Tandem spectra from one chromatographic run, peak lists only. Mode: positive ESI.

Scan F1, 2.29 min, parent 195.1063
84.960 [11]
93.068 [4]
101.950 [4]
107.048 [30]
115.963 [4]
131.922 [4]
134.995 [4]
135.043 [100]
136.048 [9]
147.957 [7]

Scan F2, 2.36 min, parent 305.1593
84.961 [8]
99.982 [4]
109.065 [10]
131.973 [6]
144.995 [5]
156.006 [5]
160.105 [7]
167.022 [8]
172.030 [6]
180.989 [8]
191.086 [9]
212.919 [7]
217.945 [11]
227.209 [6]
232.924 [11]
238.949 [8]
240.131 [9]
243.068 [5]
243.147 [6]
244.927 [7]
247.081 [6]
248.906 [6]
253.879 [9]
301.100 [7]
305.157 [100]

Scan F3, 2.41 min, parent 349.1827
84.080 [10]
90.976 [7]
96.078 [9]
100.971 [13]
110.071 [9]
115.008 [7]
118.064 [8]
118.983 [8]
127.990 [7]
131.001 [7]
134.993 [7]
169.136 [10]
177.990 [7]
189.892 [7]
194.950 [7]
210.995 [7]
212.983 [10]
223.037 [7]
229.038 [10]
234.949 [9]
243.918 [12]
259.935 [9]
262.807 [7]
264.885 [11]
280.111 [8]
297.994 [7]
309.057 [13]
349.182 [100]

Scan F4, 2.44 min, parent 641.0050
110.079 [27]
136.069 [25]
193.993 [32]
226.119 [24]
244.874 [24]
320.982 [25]
383.981 [30]
384.080 [28]
395.903 [22]
398.922 [22]
400.939 [25]
421.461 [27]
430.178 [21]
439.820 [27]
456.985 [26]
457.827 [23]
458.957 [21]
518.003 [22]
540.004 [24]
570.878 [28]
582.035 [22]
584.021 [26]
602.022 [100]
604.034 [24]
610.684 [26]
622.025 [46]
635.756 [26]
641.001 [36]

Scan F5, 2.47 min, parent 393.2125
98.988 [4]
131.002 [11]
134.940 [5]
149.021 [5]
149.062 [6]
194.084 [7]
194.939 [5]
196.141 [4]
196.945 [7]
198.854 [5]
218.965 [6]
226.079 [5]
241.035 [5]
243.073 [5]
246.854 [7]
248.917 [5]
252.817 [6]
260.996 [6]
261.952 [5]
269.001 [5]
285.100 [6]
297.993 [5]
301.000 [5]
318.983 [7]
351.912 [4]
353.142 [6]
355.284 [4]
393.209 [100]

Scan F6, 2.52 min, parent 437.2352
84.961 [8]
115.960 [7]
116.964 [8]
129.104 [10]
142.054 [8]
149.014 [11]
157.083 [7]
169.014 [8]
175.033 [8]
176.020 [9]
186.978 [8]
188.920 [7]
191.145 [10]
206.035 [8]
223.992 [10]
227.060 [9]
250.937 [8]
275.956 [12]
276.961 [8]
287.069 [10]
289.046 [9]
291.140 [8]
323.840 [11]
333.914 [7]
340.842 [7]
342.849 [9]
342.894 [8]
437.231 [100]

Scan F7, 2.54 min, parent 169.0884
79.053 [7]
82.979 [7]
84.960 [100]
88.950 [6]
88.980 [8]
90.902 [5]
98.059 [5]
98.975 [11]
116.967 [13]
125.069 [7]
127.999 [5]
130.996 [6]

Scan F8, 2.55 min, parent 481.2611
163.043 [12]
185.038 [9]
208.992 [7]
216.937 [7]
218.964 [7]
224.102 [10]
228.849 [10]
241.133 [7]
242.938 [11]
252.915 [7]
252.944 [7]
265.965 [7]
267.115 [13]
274.908 [10]
292.992 [8]
294.935 [9]
306.970 [7]
325.673 [10]
339.936 [8]
348.198 [10]
362.900 [9]
364.121 [12]
388.893 [7]
404.905 [8]
433.118 [9]
445.782 [8]
451.178 [7]
481.258 [100]

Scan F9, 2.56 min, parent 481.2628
86.096 [10]
90.976 [8]
112.989 [7]
164.988 [9]
166.982 [13]
197.134 [7]
198.011 [10]
204.958 [9]
214.919 [11]
215.071 [9]
223.141 [8]
229.075 [8]
255.071 [8]
262.095 [9]
277.027 [10]
310.867 [10]
321.079 [9]
368.447 [11]
370.887 [11]
391.966 [11]
392.861 [7]
398.032 [8]
398.249 [11]
404.935 [8]
406.898 [8]
432.851 [11]
457.414 [11]
481.263 [100]

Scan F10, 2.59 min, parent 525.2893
86.096 [6]
88.045 [6]
149.016 [8]
229.012 [5]
242.942 [5]
250.917 [5]
301.089 [8]
311.681 [8]
312.044 [8]
326.979 [6]
328.935 [9]
329.956 [9]
335.967 [5]
339.954 [5]
350.015 [7]
352.875 [6]
358.995 [11]
368.961 [9]
382.936 [7]
384.904 [9]
388.896 [7]
393.916 [10]
408.800 [4]
435.851 [6]
438.866 [7]
440.386 [6]
523.256 [5]
525.292 [100]

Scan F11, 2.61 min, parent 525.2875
147.080 [10]
153.095 [9]
157.016 [6]
168.033 [12]
192.925 [6]
201.102 [15]
258.913 [6]
261.987 [12]
272.964 [11]
279.010 [12]
292.926 [8]
301.890 [8]
316.904 [7]
317.139 [12]
320.135 [10]
324.988 [10]
325.828 [8]
325.863 [6]
355.290 [13]
364.053 [9]
405.899 [16]
416.433 [11]
428.835 [8]
439.882 [10]
462.926 [5]
475.198 [6]
525.282 [100]

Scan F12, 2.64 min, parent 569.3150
152.058 [10]
172.111 [10]
198.133 [7]
207.030 [13]
251.932 [7]
256.909 [6]
258.042 [6]
265.939 [6]
266.936 [7]
269.089 [7]
289.005 [7]
300.817 [7]
317.094 [6]
334.917 [8]
340.900 [6]
353.404 [9]
378.988 [9]
387.064 [8]
393.947 [7]
394.896 [11]
404.980 [7]
409.063 [9]
410.412 [10]
430.977 [7]
432.891 [6]
449.015 [7]
462.968 [8]
569.312 [100]

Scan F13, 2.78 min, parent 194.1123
79.051 [6]
82.934 [11]
89.935 [11]
90.902 [15]
91.056 [8]
98.056 [11]
107.049 [45]
109.992 [13]
114.921 [10]
116.960 [6]
127.079 [8]
128.955 [8]
131.004 [10]
132.996 [9]
134.996 [13]
135.044 [100]
135.091 [9]
139.037 [9]
141.969 [7]
146.973 [9]
153.010 [8]
163.077 [11]
182.042 [10]
192.113 [13]

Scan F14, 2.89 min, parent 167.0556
78.996 [6]
84.959 [100]
88.954 [4]
93.046 [5]
93.070 [8]
94.027 [4]
103.055 [19]
104.059 [5]
106.980 [4]
107.061 [5]
120.082 [15]
143.004 [6]
151.023 [5]
152.026 [4]
156.973 [4]
164.045 [5]

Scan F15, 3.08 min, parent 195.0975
82.934 [6]
84.961 [8]
91.056 [7]
92.053 [6]
98.058 [10]
98.973 [8]
99.045 [10]
107.049 [87]
107.087 [7]
108.057 [13]
117.930 [6]
121.077 [6]
128.945 [7]
130.999 [8]
135.045 [100]
135.091 [8]
136.964 [5]
137.009 [5]
137.051 [6]
146.051 [10]
149.019 [11]
154.078 [8]
176.982 [7]
181.029 [7]
189.067 [7]

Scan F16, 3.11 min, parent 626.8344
126.009 [5]
178.895 [5]
248.986 [5]
250.924 [5]
254.938 [5]
269.939 [7]
302.031 [5]
309.082 [5]
310.958 [5]
318.996 [5]
330.915 [5]
351.966 [4]
391.976 [6]
393.965 [9]
444.218 [5]
456.996 [5]
459.976 [5]
475.999 [6]
481.004 [5]
540.000 [6]
541.009 [11]
542.011 [9]
558.036 [9]
559.014 [10]
622.020 [7]
623.022 [48]
624.036 [100]
625.044 [11]

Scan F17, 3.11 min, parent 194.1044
82.976 [7]
84.977 [4]
100.072 [6]
101.941 [7]
104.963 [6]
107.049 [51]
108.052 [6]
131.002 [7]
131.057 [6]
132.928 [5]
132.970 [5]
134.963 [5]
135.044 [100]
136.046 [5]
149.010 [8]
150.110 [6]
164.984 [5]
165.902 [7]
168.930 [6]
171.048 [7]

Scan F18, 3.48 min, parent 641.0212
137.060 [53]
225.963 [60]
244.168 [78]
245.024 [49]
249.157 [50]
259.062 [58]
259.962 [65]
264.921 [53]
284.141 [67]
294.150 [49]
342.054 [89]
347.836 [67]
380.907 [56]
393.977 [49]
396.952 [54]
402.431 [68]
434.854 [74]
435.389 [57]
464.965 [82]
480.932 [67]
483.994 [62]
508.882 [50]
557.297 [67]
576.790 [56]
598.012 [56]
602.028 [100]
632.014 [53]
638.614 [50]

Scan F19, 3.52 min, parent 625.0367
477.990 [6]
540.006 [14]
558.014 [5]
622.029 [100]
623.031 [20]

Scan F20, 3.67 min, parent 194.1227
77.041 [5]
88.008 [4]
88.954 [4]
107.049 [55]
112.991 [4]
121.041 [4]
134.998 [4]
135.044 [100]
136.046 [16]
150.983 [5]
166.908 [5]
170.971 [7]
185.914 [5]

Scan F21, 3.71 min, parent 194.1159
83.942 [5]
84.958 [6]
90.947 [5]
107.028 [7]
107.050 [70]
116.931 [5]
127.007 [11]
135.044 [100]
136.050 [6]
140.024 [7]
146.100 [6]
150.934 [9]
153.039 [5]
156.972 [8]
167.115 [5]
169.133 [5]
178.940 [6]
180.999 [4]
194.118 [12]

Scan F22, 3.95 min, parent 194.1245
81.958 [5]
84.016 [6]
90.907 [6]
95.085 [5]
98.059 [14]
106.964 [6]
107.049 [72]
125.084 [4]
132.907 [6]
135.043 [100]
136.046 [10]
139.053 [5]
142.990 [7]
145.066 [5]
185.025 [4]

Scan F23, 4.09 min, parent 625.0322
477.991 [4]
540.007 [12]
558.018 [4]
622.029 [100]
623.031 [17]

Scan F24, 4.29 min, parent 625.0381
540.005 [11]
622.029 [100]
623.031 [20]

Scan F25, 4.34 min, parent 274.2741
84.959 [15]
88.073 [13]
99.986 [9]
104.071 [10]
106.084 [8]
117.995 [9]
123.101 [9]
126.031 [9]
140.070 [8]
140.914 [7]
177.023 [7]
180.048 [6]
183.910 [7]
186.916 [6]
195.134 [4]
196.903 [7]
198.929 [6]
199.980 [9]
200.902 [9]
212.243 [11]
223.002 [6]
233.128 [9]
234.956 [7]
254.267 [5]
256.255 [7]
259.091 [6]
274.277 [100]

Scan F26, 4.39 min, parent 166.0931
84.959 [100]
88.952 [8]
94.051 [8]
96.079 [8]
98.974 [15]
102.971 [13]
103.052 [19]
108.019 [6]
116.956 [11]
120.082 [8]
124.079 [7]
125.073 [7]
136.110 [7]
139.125 [6]
149.070 [7]

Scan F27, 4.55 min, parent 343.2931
128.016 [8]
132.967 [7]
140.987 [10]
147.035 [8]
149.009 [10]
165.163 [9]
185.061 [6]
187.026 [10]
193.050 [10]
240.233 [100]
240.885 [6]
241.250 [8]
248.973 [8]
251.935 [10]
257.002 [8]
267.090 [12]
268.915 [9]
287.087 [11]
295.191 [12]
302.160 [11]
308.897 [10]

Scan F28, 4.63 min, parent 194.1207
84.959 [4]
86.946 [6]
91.053 [6]
97.992 [7]
98.060 [10]
101.949 [8]
104.976 [8]
107.049 [76]
132.964 [7]
135.045 [100]
136.050 [14]
140.000 [9]
141.979 [7]
145.031 [6]
146.010 [6]
147.082 [7]
151.110 [5]
156.972 [7]
166.868 [8]
169.138 [9]

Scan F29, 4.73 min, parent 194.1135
77.036 [4]
86.936 [5]
87.947 [4]
107.049 [25]
108.054 [9]
127.085 [4]
129.946 [4]
130.935 [4]
131.003 [12]
135.045 [100]
136.050 [20]
154.071 [4]
154.970 [5]
172.950 [6]
185.927 [6]
186.935 [8]
194.117 [5]

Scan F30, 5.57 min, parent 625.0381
477.987 [5]
540.006 [14]
558.019 [5]
622.029 [100]
623.033 [19]

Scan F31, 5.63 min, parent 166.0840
84.959 [100]
91.053 [7]
96.044 [6]
96.055 [7]
100.994 [8]
102.043 [9]
103.053 [11]
107.049 [7]
108.043 [7]
120.044 [6]
120.076 [7]
121.083 [8]
121.902 [4]
122.016 [6]
124.085 [16]
124.841 [7]
141.026 [5]
142.090 [8]
152.976 [9]

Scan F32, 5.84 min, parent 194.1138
107.050 [50]
108.051 [5]
123.053 [4]
135.045 [100]
136.049 [16]
146.937 [6]
152.954 [4]
172.971 [5]
175.127 [5]

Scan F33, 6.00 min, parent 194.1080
84.960 [5]
98.062 [9]
107.049 [71]
118.938 [9]
135.044 [100]
136.054 [11]
140.106 [6]
140.960 [9]
150.111 [12]
165.075 [9]

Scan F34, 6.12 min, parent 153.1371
82.064 [17]
83.054 [9]
83.067 [10]
85.961 [7]
96.042 [5]
96.082 [12]
98.013 [8]
121.029 [7]
123.041 [5]
125.069 [9]
125.106 [9]
128.949 [11]
134.063 [5]
146.026 [10]
153.139 [100]

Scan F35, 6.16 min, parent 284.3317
80.947 [10]
85.104 [6]
105.070 [8]
131.004 [9]
132.968 [5]
153.130 [5]
169.966 [5]
174.946 [5]
211.038 [10]
215.027 [7]
217.039 [7]
221.888 [4]
243.135 [5]
249.875 [6]
269.307 [7]
284.333 [100]

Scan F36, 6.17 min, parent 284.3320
80.947 [16]
109.065 [8]
135.083 [10]
165.093 [5]
172.033 [9]
184.886 [8]
186.225 [11]
227.129 [9]
231.911 [8]
240.273 [9]
243.136 [7]
244.145 [7]
254.112 [10]
284.334 [100]

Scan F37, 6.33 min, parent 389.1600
91.053 [13]
92.057 [8]
135.006 [8]
145.066 [9]
157.091 [8]
167.057 [10]
172.994 [17]
211.026 [43]
225.045 [9]
229.037 [45]
230.043 [10]
231.050 [7]
247.047 [100]
248.048 [7]
249.050 [10]
252.146 [7]
261.111 [9]
269.036 [8]
284.257 [7]
287.056 [44]
288.032 [7]
305.065 [29]
307.043 [7]
323.074 [52]
347.161 [6]
368.008 [6]
369.010 [6]
372.844 [10]

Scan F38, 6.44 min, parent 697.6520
90.975 [15]
125.976 [6]
140.065 [7]
146.990 [9]
158.962 [7]
200.953 [15]
211.153 [6]
221.044 [11]
226.952 [11]
272.988 [7]
310.952 [4]
311.212 [5]
327.104 [7]
358.140 [7]
360.326 [100]
361.330 [26]
365.144 [6]
378.932 [9]
386.884 [8]
391.213 [6]
392.869 [8]
403.257 [5]
449.225 [8]
463.020 [6]
567.830 [5]
572.190 [10]
585.188 [6]
694.462 [12]

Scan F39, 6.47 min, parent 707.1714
83.062 [17]
90.978 [9]
158.962 [9]
184.076 [9]
216.925 [8]
226.951 [8]
242.945 [11]
244.132 [10]
254.891 [10]
264.933 [11]
285.999 [8]
356.073 [8]
359.212 [8]
363.868 [11]
366.144 [12]
368.881 [8]
390.893 [8]
426.018 [12]
431.837 [11]
490.858 [9]
507.830 [10]
510.895 [12]
510.990 [9]
516.827 [8]
524.512 [8]
571.308 [9]
676.858 [8]
707.167 [100]

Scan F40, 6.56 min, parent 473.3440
153.041 [5]
200.954 [15]
201.957 [5]
227.195 [5]
237.161 [7]
269.249 [8]
273.146 [9]
344.821 [7]
346.801 [7]
371.172 [6]
473.348 [100]

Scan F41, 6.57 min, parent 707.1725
83.060 [11]
84.065 [11]
90.978 [8]
135.002 [9]
140.069 [8]
184.071 [14]
185.070 [10]
200.954 [19]
219.113 [9]
226.948 [9]
242.848 [9]
253.106 [8]
264.928 [8]
300.837 [8]
309.123 [8]
310.861 [10]
325.983 [10]
367.292 [10]
370.949 [13]
378.820 [11]
404.926 [12]
413.145 [9]
431.089 [11]
431.907 [8]
441.299 [9]
590.191 [8]
666.857 [8]
707.165 [100]

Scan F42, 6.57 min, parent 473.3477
90.974 [8]
128.955 [5]
130.875 [9]
132.963 [15]
200.957 [26]
201.956 [5]
252.876 [8]
297.837 [8]
369.174 [9]
416.291 [6]
453.362 [9]
473.346 [100]

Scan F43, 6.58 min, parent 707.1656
164.926 [9]
184.075 [6]
184.891 [10]
200.952 [5]
203.061 [9]
216.924 [6]
224.067 [5]
226.954 [18]
242.932 [8]
264.983 [7]
297.044 [7]
299.007 [6]
359.030 [6]
368.886 [14]
375.073 [6]
392.789 [5]
421.234 [10]
432.861 [9]
438.907 [9]
467.836 [8]
472.826 [6]
563.375 [10]
568.984 [7]
569.030 [6]
579.374 [6]
617.791 [6]
640.993 [7]
707.166 [100]

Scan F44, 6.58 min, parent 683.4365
158.963 [12]
185.084 [5]
200.948 [6]
200.962 [8]
243.970 [6]
286.837 [6]
318.867 [6]
321.860 [7]
329.238 [6]
336.912 [7]
343.008 [7]
345.246 [13]
346.784 [7]
359.032 [20]
360.028 [6]
377.240 [6]
378.891 [5]
379.245 [5]
381.101 [5]
406.923 [6]
409.255 [8]
484.138 [6]
498.988 [11]
526.793 [7]
633.431 [7]
678.178 [5]
680.474 [5]
683.434 [100]

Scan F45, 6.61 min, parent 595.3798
90.977 [8]
158.964 [5]
181.085 [6]
184.890 [38]
190.918 [5]
224.882 [5]
252.878 [11]
264.266 [5]
306.071 [6]
312.321 [7]
320.868 [10]
321.870 [4]
326.910 [5]
330.293 [5]
348.784 [3]
360.307 [6]
376.908 [6]
388.850 [4]
401.243 [6]
408.188 [6]
415.213 [7]
425.059 [3]
429.274 [4]
430.905 [4]
480.225 [6]
549.034 [4]
595.380 [100]

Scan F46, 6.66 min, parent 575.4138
90.976 [4]
158.966 [5]
184.889 [12]
185.889 [5]
200.952 [21]
238.951 [6]
244.845 [4]
274.263 [4]
311.115 [4]
319.154 [4]
346.785 [5]
377.239 [5]
378.810 [4]
412.768 [3]
489.251 [3]
498.033 [3]
506.670 [2]
519.354 [6]
527.325 [3]
572.035 [4]
572.705 [3]
575.411 [100]

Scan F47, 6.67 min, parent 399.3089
124.084 [2]
145.104 [2]
184.894 [2]
185.889 [2]
224.902 [1]
226.222 [1]
231.076 [2]
241.079 [2]
261.114 [2]
262.865 [2]
263.135 [2]
354.237 [1]
355.183 [1]
379.313 [1]
382.161 [2]
397.225 [1]
399.310 [100]

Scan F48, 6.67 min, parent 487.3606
80.942 [1]
90.975 [2]
102.090 [2]
144.997 [1]
158.958 [2]
184.886 [1]
200.205 [1]
200.954 [2]
219.136 [2]
225.016 [1]
228.235 [11]
229.246 [2]
239.256 [1]
256.231 [2]
274.279 [2]
283.095 [1]
283.264 [3]
284.263 [2]
284.295 [2]
284.806 [1]
311.286 [3]
346.999 [1]
429.325 [2]
483.760 [1]
484.458 [3]
484.800 [1]
485.245 [2]
487.359 [100]

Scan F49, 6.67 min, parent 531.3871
89.024 [3]
90.977 [6]
106.086 [4]
158.966 [4]
162.065 [3]
162.940 [3]
184.880 [2]
194.936 [2]
200.953 [6]
218.919 [2]
224.877 [2]
231.036 [2]
262.876 [2]
286.140 [2]
293.861 [2]
311.292 [2]
316.993 [2]
329.198 [2]
344.222 [2]
408.753 [2]
413.264 [2]
433.333 [3]
459.277 [3]
473.343 [4]
511.452 [2]
529.215 [2]
529.313 [2]
531.386 [100]

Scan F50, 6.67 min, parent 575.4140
165.085 [2]
184.888 [2]
226.954 [2]
236.996 [2]
242.939 [2]
252.133 [3]
269.099 [3]
309.169 [1]
338.979 [2]
343.224 [4]
346.781 [2]
347.817 [2]
372.878 [2]
372.963 [2]
380.228 [2]
407.202 [2]
443.155 [2]
446.990 [2]
447.340 [2]
448.815 [2]
487.340 [2]
502.140 [2]
503.294 [3]
542.355 [2]
559.365 [3]
572.033 [3]
573.388 [2]
575.413 [100]

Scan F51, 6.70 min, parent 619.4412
168.005 [6]
274.933 [6]
287.946 [5]
289.941 [7]
290.008 [4]
331.956 [16]
351.961 [7]
373.964 [5]
391.970 [4]
393.971 [25]
395.972 [5]
413.975 [14]
415.971 [14]
455.986 [11]
475.994 [33]
477.990 [43]
540.007 [100]
541.018 [17]
558.016 [37]
619.439 [28]

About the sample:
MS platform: maXis
Method: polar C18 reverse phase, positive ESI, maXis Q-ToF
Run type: blank
Study: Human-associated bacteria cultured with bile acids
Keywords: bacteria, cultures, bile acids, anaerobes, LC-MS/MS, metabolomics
